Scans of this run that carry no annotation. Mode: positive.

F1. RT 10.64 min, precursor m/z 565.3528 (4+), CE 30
694.4219 6
565.3605 6
561.5981 13
561.3496 11
561.0969 10
557.0917 8
556.8427 6
353.2169 6
327.2019 8
295.6917 7
283.1756 9
280.6681 7
273.6778 9
270.8396 7
265.1646 12
258.6548 7
251.6652 13
243.6521 7
243.1521 20
239.1487 6
236.6420 8
235.1179 6
229.6521 14
221.6406 7
221.1387 48
219.1239 6
207.6385 9
199.6273 8
199.1254 30
191.0917 7
190.1198 6
178.1154 8
177.1123 100
175.0967 14
168.1070 8
164.1047 8

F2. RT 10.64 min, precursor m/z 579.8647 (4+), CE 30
784.4925 5
723.4431 7
679.4179 6
397.2444 7
353.2172 9
327.2014 10
317.7044 6
314.8673 5
309.1913 11
300.1911 8
295.6915 9
287.1775 5
285.8510 5
285.5159 12
283.1750 12
273.6781 14
271.1738 6
270.8403 13
265.1647 23
256.1646 8
251.6650 21
243.6527 7
243.1517 30
229.6519 21
221.6404 11
221.1387 67
207.6388 12
205.1073 7
199.6271 8
199.1254 42
190.1203 5
178.1155 8
177.1123 100
175.0967 9
168.1070 10
164.1043 7

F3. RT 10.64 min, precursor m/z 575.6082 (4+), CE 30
916.5718 6
872.5453 5
784.4912 6
723.4440 5
397.2443 7
371.2265 6
353.2175 7
327.2014 9
314.8672 5
309.1913 9
300.1918 6
295.6916 6
285.5153 11
283.1750 11
273.6780 12
270.8398 10
265.1646 19
256.1644 5
251.6644 18
243.6532 8
243.1516 27
237.0760 25
229.6521 18
221.6402 9
221.1386 59
207.6388 11
199.6269 9
199.1252 41
193.0493 10
190.1201 6
178.1156 8
177.6138 6
177.1122 100
175.0968 12
168.1070 9
164.1045 5

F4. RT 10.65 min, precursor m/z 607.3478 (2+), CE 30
1004.6239 4
960.5974 7
943.5793 2
784.4886 2
607.3497 13
599.3360 4
598.8357 12
590.3253 2
589.8300 3
369.1540 6
347.6863 2
325.1286 6
281.1020 7
251.6650 3
243.1510 2
238.0793 7
237.0759 83
229.6517 3
221.1389 6
207.6387 2
194.0531 6
193.0496 100
177.1122 12
149.0234 22
133.0859 36
131.0701 2
117.0910 3
110.0362 18
102.0677 4
89.0598 58
88.0232 4
87.0442 12

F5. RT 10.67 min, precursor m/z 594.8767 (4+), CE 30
728.7928 7
723.4438 8
591.3694 9
591.1230 17
590.8724 32
590.6205 15
586.8666 11
586.6156 19
586.3647 14
353.2178 8
327.2019 7
317.7052 9
314.8671 10
309.1918 7
305.8664 8
300.1916 9
295.6916 14
285.5157 14
283.1746 11
273.6776 18
270.8405 10
265.1647 18
252.1667 7
251.6649 22
243.6527 9
243.1517 26
229.6518 25
221.6401 8
221.1386 62
207.6388 13
199.6272 8
199.1253 36
178.1156 8
177.1122 100
175.0966 9
168.1070 9

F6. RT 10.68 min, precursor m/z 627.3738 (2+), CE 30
1032.6221 2
988.5856 3
944.5648 2
900.5396 2
856.5079 2
812.4830 2
627.3748 100
604.8644 7
591.3640 2
590.8696 4
287.6752 3
265.6628 5
251.6635 3
249.1335 3
243.6491 7
243.1501 2
229.6524 3
221.6364 3
221.1386 5
206.1103 2
205.1072 16
177.1122 14
175.0964 2
161.0815 5
146.0937 3
133.0858 35
131.0704 4
124.0806 4
117.0909 5
117.0544 7
113.0598 3
107.0703 2
102.0675 4
97.4266 4
89.0597 53
87.0441 20

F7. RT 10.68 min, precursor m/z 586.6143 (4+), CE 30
583.3648 5
397.2425 6
371.2273 6
353.2165 8
327.2010 8
309.1919 8
300.1913 8
295.6912 7
287.1761 5
285.8497 5
285.5153 8
283.1753 10
281.1019 8
273.6777 12
270.8395 9
265.1645 21
256.1636 6
251.6650 16
243.6526 9
243.1518 31
238.0799 5
237.0757 15
229.6519 16
221.6403 13
221.1386 63
219.1231 5
207.6388 13
199.6270 9
199.1253 42
193.0498 7
190.1199 7
178.1156 7
177.1122 100
175.0964 12
168.1067 9
164.1048 7

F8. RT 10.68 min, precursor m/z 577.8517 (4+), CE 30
635.3873 3
591.3610 3
547.3348 3
503.3057 3
459.2813 3
415.2535 6
397.2438 3
371.2272 6
353.2162 4
327.2018 8
309.1910 5
283.1757 13
281.1023 5
265.1649 14
243.6532 6
243.1516 16
239.1491 4
237.0764 8
221.6406 9
221.1387 52
219.1232 4
212.1335 4
199.6270 7
199.1255 44
193.0497 7
190.1199 9
186.1176 3
178.1156 6
177.6142 8
177.1123 100
175.6124 4
175.0967 9
168.6089 3
168.1070 17
164.1046 9
161.1174 3

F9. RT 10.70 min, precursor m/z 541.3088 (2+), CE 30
533.2967 6
532.7946 12
524.7831 5
524.2810 8
413.7241 5
413.1801 7
369.6988 5
369.1549 13
361.1875 5
347.6858 5
339.1716 8
325.6726 7
325.1286 18
317.1595 8
295.1471 7
281.1021 28
237.0756 15
221.1385 8
199.1249 4
193.0495 22
177.1122 21
176.0759 5
154.0626 4
149.0233 9
133.0859 62
131.0701 6
124.0806 5
110.5380 11
110.0362 96
103.0390 21
102.0674 6
97.4238 5
89.0598 100
88.0232 11
87.0442 28
80.0546 8

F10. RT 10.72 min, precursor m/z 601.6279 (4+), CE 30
828.5126 6
723.4429 8
397.2423 6
353.2173 8
327.2006 6
320.5424 6
317.7047 7
314.8670 8
309.1913 9
303.1344 8
300.1914 10
300.1422 9
299.1394 49
295.6917 13
285.8497 7
285.5156 15
285.1238 7
283.1748 13
273.6780 14
270.8401 13
265.1652 18
256.1650 9
252.1662 7
251.6648 23
243.6536 8
243.1515 29
229.6517 27
221.6400 9
221.1385 62
207.6388 16
199.6275 8
199.1253 32
178.1153 7
177.1121 100
175.0966 11
168.1070 9

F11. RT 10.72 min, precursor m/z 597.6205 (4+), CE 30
960.5960 5
594.3643 10
594.1177 9
397.2433 7
353.2176 8
327.2021 8
317.7063 6
314.8670 6
309.1909 9
300.1913 6
295.6905 6
287.1772 6
285.5157 7
283.1752 12
281.1022 8
273.6779 15
270.8403 11
265.1647 17
256.1645 7
251.6645 16
243.6529 7
243.1515 29
237.0758 22
229.6519 17
221.6406 12
221.1386 64
207.6386 12
199.6269 7
199.1253 44
193.0496 12
190.1203 8
178.1156 6
177.1122 100
175.0962 12
168.1066 12
164.1045 5

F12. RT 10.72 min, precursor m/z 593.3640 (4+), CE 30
931.5609 4
415.2545 4
397.2437 4
371.2264 5
353.2168 8
327.2012 9
309.1913 7
287.1786 5
285.5152 4
283.1754 10
273.6779 7
270.8406 8
265.1646 19
256.1647 5
251.6645 8
243.6529 7
243.1516 32
239.1499 5
238.0797 9
237.0758 26
229.6520 9
221.6406 13
221.1386 72
219.1235 5
207.6385 7
199.6269 8
199.1252 47
194.0537 4
193.0496 17
190.1202 8
178.1158 7
177.6136 6
177.1122 100
175.0965 11
168.1071 13
164.1044 7

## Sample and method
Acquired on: Thermo Scientific Q Exactive Plus
